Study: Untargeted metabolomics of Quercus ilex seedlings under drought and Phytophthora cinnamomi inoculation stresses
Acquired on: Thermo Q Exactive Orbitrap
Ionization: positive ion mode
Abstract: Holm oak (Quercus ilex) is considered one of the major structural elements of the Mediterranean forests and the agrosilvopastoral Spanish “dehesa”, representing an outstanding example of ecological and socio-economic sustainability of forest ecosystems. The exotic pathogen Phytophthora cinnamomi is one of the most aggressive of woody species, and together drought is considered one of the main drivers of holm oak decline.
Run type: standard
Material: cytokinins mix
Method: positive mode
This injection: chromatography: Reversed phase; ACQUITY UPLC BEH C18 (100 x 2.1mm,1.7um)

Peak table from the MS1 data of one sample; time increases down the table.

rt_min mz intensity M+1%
8.55 171.0260 1.5e5 -
8.55 136.1120 1.3e5 -
8.55 179.0705 1.3e5 -
8.55 337.2346 1.2e5 -
8.56 71.9880 1.2e5 -
8.56 159.0622 1.1e5 -
8.58 341.1568 3.2e5 -
8.58 182.9852 2.1e5 -
8.59 275.1615 5.2e5 -
8.59 136.9308 2.2e5 -
8.60 371.2399 9.1e5 -
8.60 274.2737 8.2e5 -
8.60 339.2139 8.0e5 -
8.60 334.2349 3.8e5 -
8.60 307.1877 3.8e5 -
8.60 285.2054 2.3e5 -
8.60 94.0650 1.4e5 -
8.60 98.9854 1.4e5 -
8.60 127.1115 1.3e5 -
8.60 187.0935 1.3e5 -
8.60 271.1514 1.0e5 -
8.62 231.1588 1.1e6 -
8.62 248.9372 3.2e5 -
8.62 109.0635 2.0e5 -
8.62 203.0314 1.7e5 -
8.62 143.0700 1.7e5 -
8.62 107.0008 1.4e5 -
8.62 215.1639 1.2e5 -
8.63 129.1272 7.3e5 -
8.63 181.1223 2.3e5 -
8.63 291.1926 2.2e5 -
8.63 217.1433 1.4e5 -
8.64 111.1166 7.4e5 -
8.64 237.1823 3.3e5 -
8.64 217.1796 2.4e5 -
8.64 171.9910 1.5e5 -
8.64 133.0395 1.4e5 -
8.64 105.9628 1.4e5 -
8.66 199.1691 1.1e6 -
8.66 149.0182 6.0e5 -
8.66 197.1509 5.5e5 -
8.66 143.0357 3.6e5 -
8.66 130.9831 1.6e5 -
8.66 190.0004 1.6e5 -
8.66 166.0641 1.4e5 -
8.66 190.9790 1.4e5 -
8.66 169.0478 1.4e5 -
8.66 201.0368 1.3e5 -
8.67 531.3107 5.9e5 -
8.67 216.9108 1.5e5 -
8.67 234.9580 1.5e5 -
8.67 213.1848 1.4e5 -
8.67 117.0543 1.1e5 -
8.67 203.1834 1.1e5 -
8.68 251.1614 4.0e5 -
8.70 172.1693 8.8e5 -
8.70 194.1513 5.6e5 -
8.70 149.0343 1.6e5 -
8.70 278.9227 1.2e5 -
8.70 213.0730 1.1e5 -
8.71 273.1093 6.0e5 -
8.71 308.2069 2.4e5 -
8.71 265.1196 2.2e5 -
8.71 172.0577 2.0e5 -
8.71 80.9477 1.6e5 -
8.71 171.9911 1.4e5 -
8.71 135.0803 1.3e5 -
8.71 100.9566 1.2e5 -
8.72 154.0472 1.7e5 -
8.72 225.1820 1.6e5 -
8.72 311.2191 1.3e5 -
8.74 283.1877 1.6e5 -
8.74 160.9599 1.6e5 -
8.74 152.9691 1.5e5 -
8.74 247.1301 1.4e5 -
8.75 219.1741 9.9e5 -
8.75 149.0175 6.4e5 -
8.75 269.2084 4.6e5 -
8.75 233.1466 1.6e5 -
8.75 414.2692 1.4e5 -
8.75 120.9944 1.3e5 -
8.75 141.0499 1.3e5 -
8.75 178.1224 1.2e5 -
8.75 192.1380 1.1e5 -
8.77 255.1927 1.8e5 -
8.77 203.0314 1.4e5 -
8.78 116.9901 5.6e5 -
8.78 334.2349 5.0e5 -
8.78 186.2214 4.1e5 -
8.78 216.9556 2.0e5 -
8.78 291.1929 1.6e5 -
8.78 173.0415 1.3e5 -
8.78 242.8731 1.3e5 -
8.79 116.9816 6.2e5 -
8.79 274.1537 4.3e5 -
8.79 251.1252 2.8e5 -
8.79 171.0260 1.6e5 -
8.79 129.0908 1.4e5 -
8.79 373.2055 1.4e5 -
8.81 441.2243 5.2e5 -
8.81 98.9611 3.3e5 -
8.81 227.1613 1.9e5 -
8.81 350.8925 1.7e5 -
8.81 193.0829 1.4e5 -
8.81 131.9907 1.3e5 -
8.82 207.1351 9.9e5 -
8.82 185.1534 2.8e5 -
8.82 313.2348 1.7e5 -
8.82 143.0698 1.4e5 -
8.83 670.3731 2.3e5 -
8.83 195.0875 1.3e5 -
8.85 149.0071 6.2e5 -
8.85 231.0474 2.7e5 -
8.85 178.9997 2.5e5 -
8.85 109.0639 1.8e5 -
8.85 133.0396 1.5e5 -
8.85 180.0280 1.4e5 -
8.85 217.0469 1.3e5 -
8.85 214.9988 1.3e5 -
8.86 355.2451 1.0e6 -
8.86 116.9821 6.4e5 -
8.86 153.0701 5.3e5 -
8.86 297.2416 2.0e5 -
8.86 217.0319 1.9e5 -
8.86 224.9495 1.3e5 -
8.86 159.0637 1.2e5 -
8.86 215.0931 1.1e5 -
8.87 149.0179 6.6e5 -
8.87 310.2354 2.9e5 -
8.87 110.0598 1.4e5 -
8.87 71.9880 1.4e5 -
8.87 152.9691 1.4e5 -
8.87 83.0490 1.3e5 -
8.87 190.0003 1.3e5 -
8.87 187.0935 1.3e5 -
8.89 160.9897 1.7e5 -
8.89 120.9589 1.3e5 -
8.90 279.1928 2.0e5 -
8.90 193.1310 1.3e5 -
8.91 144.1017 2.4e5 -
8.91 133.9726 2.3e5 -
8.91 213.1847 2.1e5 -
8.91 189.1271 1.9e5 -
8.91 99.9688 1.7e5 -
8.93 116.9814 6.1e5 -
8.93 367.1876 2.6e5 -
8.93 143.0693 1.6e5 -
8.93 130.9831 1.3e5 -
8.94 249.1822 1.3e6 -
8.94 331.1876 8.3e5 -
8.94 309.2053 6.5e5 -
8.94 299.1615 6.1e5 -
8.94 117.5871 2.7e5 -
8.95 259.1300 4.2e5 -
8.95 149.8767 3.2e5 -
8.95 209.1538 3.0e5 -
8.95 283.1877 2.9e5 -
8.95 290.2089 2.8e5 -
8.95 167.0311 2.3e5 -
8.95 195.1227 1.6e5 -
8.95 234.9579 1.5e5 -
8.95 228.9781 1.5e5 -
8.97 138.0548 2.6e5 -
8.97 319.2241 2.3e5 -
8.97 169.0828 1.9e5 -
8.97 262.9157 1.8e5 -
8.97 186.0452 1.8e5 -
8.97 233.1464 1.7e5 -
8.97 114.0398 1.6e5 -
8.98 163.1325 2.1e5 -
8.98 157.0466 2.0e5 -
8.98 87.0439 1.8e5 -
8.98 201.0730 1.8e5 -
8.98 334.2348 1.6e5 -
8.98 237.0740 1.6e5 -
9.00 213.0730 1.5e5 -
9.00 281.0544 1.4e5 -
9.00 179.0705 1.3e5 -
9.00 139.0752 1.3e5 -
9.00 136.1120 1.3e5 -
9.01 225.1457 1.1e6 -
9.01 116.9480 1.6e5 -
9.01 107.0002 1.3e5 -
9.02 143.0358 3.6e5 -
9.02 149.0342 2.2e5 -
9.02 193.1310 1.4e5 -
9.02 311.2193 1.4e5 -
9.02 128.0422 1.2e5 -
9.04 116.9816 7.3e5 -
9.04 452.8696 5.4e5 -
9.04 332.2193 5.4e5 -
9.04 223.1664 4.4e5 -
9.04 197.1537 1.7e5 -
9.04 164.1279 1.2e5 -
9.05 149.0057 7.2e5 -
9.05 141.0544 1.8e5 -
9.05 193.0555 1.7e5 -
9.05 178.9807 1.7e5 -
9.05 96.9624 1.5e5 -
9.05 71.9879 1.4e5 -
9.06 241.1770 6.2e5 -
9.06 281.1723 2.3e5 -
9.06 127.0477 1.5e5 -
9.08 152.0084 3.4e5 -
9.08 292.2245 3.1e5 -
9.08 225.1818 2.3e5 -
9.08 116.9927 2.0e5 -
9.08 190.0003 1.5e5 -
9.08 217.0468 1.4e5 -
9.08 187.0935 1.4e5 -
9.08 235.0096 1.3e5 -
9.08 178.1224 1.2e5 -
9.09 267.1564 1.4e6 -
9.09 134.9804 1.9e5 -
9.09 325.2347 1.7e5 -
9.09 373.2059 1.4e5 -
9.09 203.1834 1.4e5 -
9.09 197.1146 1.3e5 -
9.10 178.9840 1.8e5 -
9.10 203.0314 1.5e5 -
9.12 269.1721 5.0e5 -
9.12 172.0324 1.7e5 -
9.12 183.1741 1.7e5 -
9.12 141.0715 1.4e5 -
9.12 228.9782 1.4e5 -
9.12 119.0853 1.3e5 -
9.13 116.9901 7.1e5 -
9.13 265.1771 5.2e5 -
9.13 143.0356 3.0e5 -
9.13 227.2002 2.3e5 -
9.13 120.1017 1.7e5 -
9.13 403.1908 1.6e5 -
9.13 418.8796 1.5e5 -
9.13 143.0694 1.4e5 -
9.13 141.0499 1.4e5 -
9.14 116.9823 7.2e5 -
9.14 257.1511 5.5e5 -
9.14 267.1927 3.8e5 -
9.14 283.2241 2.6e5 -
9.14 213.1847 2.4e5 -
9.14 209.0780 1.9e5 -
9.14 153.0543 1.7e5 -
9.14 157.0498 1.7e5 -
9.14 130.0175 1.5e5 -
9.16 331.1876 1.3e6 -
9.16 337.0746 8.1e5 -
9.16 291.1947 3.2e5 -
9.16 263.1980 3.1e5 -
9.16 171.9899 1.7e5 -
9.16 187.1328 1.5e5 -
9.16 337.2346 1.5e5 -
9.17 299.1616 8.2e5 -
9.17 277.1796 5.0e5 -
9.17 251.1978 2.9e5 -
9.17 197.0418 1.6e5 -
9.17 87.0439 1.4e5 -
9.18 285.2034 4.6e5 -
9.18 336.2505 3.7e5 -
9.18 223.0633 1.7e5 -
9.18 79.0211 1.6e5 -
9.20 148.1566 4.4e5 -
9.20 149.8751 4.3e5 -
9.20 117.5859 3.8e5 -
9.20 116.3906 3.8e5 -
9.20 210.0182 1.6e5 -
9.20 148.9745 1.4e5 -
9.20 131.9908 1.2e5 -
9.21 119.9821 3.6e5 -
9.21 98.9610 2.8e5 -
9.21 120.9589 1.5e5 -
9.21 151.0962 1.5e5 -
9.21 86.9556 1.4e5 -
9.21 99.0803 1.3e5 -
9.22 116.9816 8.6e5 -
9.22 149.0059 7.4e5 -
9.22 271.1666 4.6e5 -
9.22 152.0080 3.5e5 -
9.22 301.1772 3.5e5 -
9.22 327.2505 3.0e5 -
9.22 164.9805 1.6e5 -
9.22 430.9136 1.4e5 -
9.22 316.2115 1.2e5 -
9.24 281.1722 1.4e6 -
9.24 119.0854 9.5e5 -
9.24 261.1247 8.8e5 -
9.24 249.1847 8.7e5 -
9.24 259.1901 4.6e5 -
9.24 273.2058 3.9e5 -
9.24 153.0541 1.5e5 -
9.24 113.0708 1.5e5 -
9.24 188.9783 1.4e5 -
9.25 207.1382 2.3e5 -
9.25 154.0471 1.9e5 -
9.25 271.1516 1.1e5 -
9.26 455.2399 1.1e6 -
9.26 128.0704 1.7e5 -
9.26 147.9517 1.4e5 -
9.26 492.8839 1.4e5 -
9.28 269.2084 9.6e5 -
9.28 371.2767 2.6e5 -
9.28 133.0292 1.8e5 -
9.28 193.0829 1.7e5 -
9.28 297.2035 1.6e5 -
9.28 339.2504 1.6e5 -
9.29 150.9687 3.3e5 -
9.29 415.3026 2.3e5 -
9.29 199.0574 2.0e5 -
9.29 187.0935 1.8e5 -
9.29 153.0545 1.7e5 -
9.29 305.1570 1.2e5 -
9.31 336.2505 8.3e5 -
9.31 335.2188 2.7e5 -
9.31 281.0477 2.0e5 -
9.31 141.0715 1.5e5 -
9.31 139.0733 1.5e5 -
9.31 121.9824 1.3e5 -
9.31 197.0061 1.3e5 -
9.31 128.9869 1.2e5 -
9.32 399.2712 5.8e5 -
9.32 253.2135 4.6e5 -
9.32 223.1299 1.7e5 -
9.32 262.9923 1.6e5 -
9.32 201.0368 1.6e5 -
9.32 172.0324 1.6e5 -
9.32 106.9994 1.4e5 -
9.33 367.2451 6.2e5 -
9.33 167.9825 2.0e5 -
9.33 217.0469 1.5e5 -
9.33 297.0822 1.4e5 -
9.35 116.9822 8.1e5 -
9.35 273.1458 7.5e5 -
9.35 195.1017 6.8e5 -
9.35 161.0959 5.1e5 -
9.35 283.1877 4.9e5 -
9.35 177.0910 2.4e5 -
9.35 166.0644 1.8e5 -
9.35 214.9988 1.5e5 -
9.35 118.9671 1.4e5 -
9.35 143.0382 1.3e5 -
9.36 242.2839 6.5e5 -
9.36 281.2085 6.3e5 -
9.36 199.0936 1.9e5 -
9.36 218.9560 1.6e5 -
9.36 414.2693 1.5e5 -
9.37 255.1928 3.0e5 -
9.37 159.1166 2.8e5 -
9.37 207.1742 2.5e5 -
9.37 143.0686 1.8e5 -
9.37 267.1201 1.6e5 -
9.37 132.9026 1.3e5 -
9.39 116.9901 7.9e5 -
9.39 201.0886 4.3e5 -
9.39 152.0081 3.4e5 -
9.39 149.0201 3.1e5 -
9.39 133.0396 2.1e5 -
9.39 223.0937 2.1e5 -
9.39 127.0476 1.8e5 -
9.39 195.1224 1.5e5 -
9.39 173.0416 1.4e5 -
9.40 267.1717 1.3e6 -
9.40 213.0731 1.4e5 -
9.41 183.0622 2.1e5 -
9.43 116.9813 8.2e5 -
9.43 350.2539 7.0e5 -
9.43 265.2135 3.5e5 -
9.43 214.2527 3.2e5 -
9.43 295.1878 2.3e5 -
9.43 227.1248 2.0e5 -
9.43 201.0729 1.9e5 -
9.43 323.2555 1.9e5 -
9.43 403.1906 1.8e5 -
9.43 96.9625 1.7e5 -
9.43 158.9975 1.5e5 -
9.43 169.1221 1.4e5 -
9.43 152.9691 1.4e5 -
9.44 291.2293 7.4e5 -
9.44 267.0325 2.0e5 -
9.44 106.0403 1.8e5 -
9.44 146.9119 1.8e5 -
9.45 116.9822 7.3e5 -
9.45 233.1464 2.1e5 -
9.45 239.0886 1.9e5 -
9.45 150.0757 1.6e5 -
9.47 358.2008 1.3e6 -
9.47 648.2642 1.0e6 -
9.47 346.9573 1.5e5 -
9.48 344.1853 1.3e6 -
9.48 397.0955 1.2e6 -
9.48 116.9817 7.2e5 -
9.49 683.3185 1.3e6 -
9.49 279.1930 4.3e5 -
9.49 297.2408 4.0e5 -
9.49 349.2706 3.4e5 -
9.51 337.2347 1.3e6 -
9.51 259.1901 1.2e6 -
9.51 410.1023 5.6e5 -
9.51 341.2663 2.6e5 -
9.51 106.9994 2.0e5 -
9.52 75.2841 1.2e6 -
9.52 288.2534 1.2e6 -
